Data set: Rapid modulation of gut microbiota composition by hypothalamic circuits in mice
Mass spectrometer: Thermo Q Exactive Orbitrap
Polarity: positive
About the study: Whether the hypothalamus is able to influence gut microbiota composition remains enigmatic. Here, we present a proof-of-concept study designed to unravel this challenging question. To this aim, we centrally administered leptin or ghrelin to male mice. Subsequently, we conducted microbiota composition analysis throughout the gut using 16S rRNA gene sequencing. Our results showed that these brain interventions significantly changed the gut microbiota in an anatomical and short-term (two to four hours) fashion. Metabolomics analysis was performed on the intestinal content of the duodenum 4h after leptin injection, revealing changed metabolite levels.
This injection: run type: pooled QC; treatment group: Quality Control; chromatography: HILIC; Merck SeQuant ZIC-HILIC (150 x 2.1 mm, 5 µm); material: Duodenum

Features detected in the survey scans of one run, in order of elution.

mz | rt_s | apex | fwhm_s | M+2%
131.081 | 541 | 2.1e5 | 10 | -
510.355 | 544 | 1.7e6 | 13 | -
267.134 | 544 | 8.4e5 | 13 | -
132.113 | 544 | 4.1e5 | 16 | -
113.071 | 544 | 3.4e5 | 13 | -
155.069 | 548 | 1.6e6 | 10 | -
518.324 | 548 | 1.6e6 | 16 | -
172.097 | 548 | 1.6e6 | 13 | -
158.068 | 548 | 1.5e6 | 10 | -
104.053 | 548 | 1.3e6 | 10 | -
229.154 | 548 | 1.3e6 | 13 | -
151.058 | 548 | 1.0e6 | 13 | -
630.308 | 548 | 9.5e5 | 13 | -
102.055 | 548 | 7.5e5 | 13 | -
147.076 | 548 | 5.4e5 | 16 | -
130.050 | 548 | 3.2e5 | 35 | -
486.291 | 548 | 2.6e5 | 16 | -
331.197 | 548 | 2.6e5 | 16 | -
219.134 | 548 | 2.3e5 | 13 | -
145.133 | 551 | 1.7e6 | 16 | -
141.113 | 551 | 1.6e6 | 16 | -
114.091 | 551 | 1.6e6 | 16 | -
202.118 | 551 | 7.6e5 | 22 | -
64.016 | 551 | 5.8e5 | 13 | -
286.176 | 551 | 5.3e5 | 36 | -
297.144 | 551 | 4.6e5 | 19 | -
168.065 | 551 | 3.6e5 | 13 | -
187.108 | 551 | 3.3e5 | 16 | -
371.228 | 551 | 2.3e5 | 39 | -
502.287 | 551 | 2.1e5 | 22 | -
143.082 | 551 | 1.5e5 | 22 | -
140.082 | 551 | 1.4e5 | 19 | -
226.118 | 551 | 1.4e5 | 77 | -
489.271 | 551 | 9.4e4 | 16 | -
153.102 | 551 | 5.9e4 | 55 | -
83.068 | 551 | 5.9e4 | 16 | -
136.087 | 554 | 3.6e5 | 16 | -
281.149 | 554 | 3.1e5 | 9 | -
300.199 | 554 | 2.8e5 | 13 | -
161.092 | 554 | 2.7e5 | 19 | -
430.265 | 554 | 2.2e5 | 42 | -
166.080 | 554 | 1.4e5 | 39 | -
172.956 | 554 | 7.9e4 | 55 | -
300.289 | 554 | 6.4e4 | 26 | -
421.211 | 554 | 5.9e4 | 29 | -
318.202 | 557 | 8.1e5 | 16 | -
124.100 | 557 | 5.6e5 | 13 | -
60.081 | 557 | 5.5e5 | 58 | -
144.065 | 557 | 4.9e5 | 13 | -
88.064 | 557 | 3.4e5 | 19 | -
243.134 | 557 | 3.3e5 | 9 | -
336.158 | 557 | 1.8e5 | 16 | -
403.197 | 557 | 1.5e5 | 9 | -
143.064 | 557 | 8.7e4 | 19 | -
83.049 | 557 | 7.1e4 | 42 | -
84.081 | 560 | 1.0e6 | 42 | -
304.186 | 560 | 4.4e5 | 26 | -
72.081 | 560 | 3.9e5 | 26 | -
67.029 | 560 | 1.1e5 | 100 | -
184.933 | 560 | 8.4e4 | 19 | -
174.128 | 560 | 6.2e4 | 38 | -
713.067 | 564 | 1.4e6 | 16 | 71
177.043 | 564 | 1.2e6 | 19 | -
179.040 | 564 | 1.2e6 | 19 | -
711.070 | 564 | 1.0e6 | 16 | -
147.076 | 564 | 6.0e5 | 13 | -
83.063 | 564 | 5.6e5 | 61 | -
717.061 | 564 | 5.5e5 | 19 | -
709.073 | 564 | 5.2e5 | 16 | -
338.050 | 564 | 4.4e5 | 16 | -
434.206 | 564 | 4.3e5 | 13 | -
181.038 | 564 | 4.0e5 | 19 | -
340.047 | 564 | 3.7e5 | 16 | -
71.037 | 564 | 2.6e5 | 19 | -
336.053 | 564 | 2.4e5 | 16 | -
105.090 | 564 | 1.7e5 | 19 | -
707.075 | 564 | 1.4e5 | 16 | -
287.044 | 564 | 1.3e5 | 16 | -
124.040 | 564 | 9.6e4 | 19 | -
721.054 | 564 | 9.4e4 | 16 | -
107.087 | 564 | 5.5e4 | 16 | -
167.048 | 567 | 6.1e5 | 13 | -
719.057 | 567 | 2.4e5 | 13 | -
285.046 | 567 | 2.3e5 | 16 | -
342.044 | 567 | 1.6e5 | 19 | -
283.050 | 567 | 1.5e5 | 16 | -
73.034 | 567 | 1.4e5 | 16 | -
90.061 | 567 | 1.2e5 | 19 | -
552.059 | 567 | 9.7e4 | 16 | -
61.029 | 567 | 8.9e4 | 39 | -
213.123 | 567 | 6.7e4 | 23 | -
377.185 | 570 | 7.8e5 | 13 | -
461.260 | 570 | 2.4e5 | 19 | -
129.105 | 570 | 8.7e4 | 45 | -
186.112 | 570 | 7.3e4 | 26 | -
334.186 | 573 | 1.8e6 | 13 | -
456.281 | 573 | 1.2e6 | 13 | -
215.139 | 573 | 1.0e6 | 19 | -
295.128 | 573 | 9.9e5 | 13 | -
332.181 | 573 | 6.9e5 | 29 | -
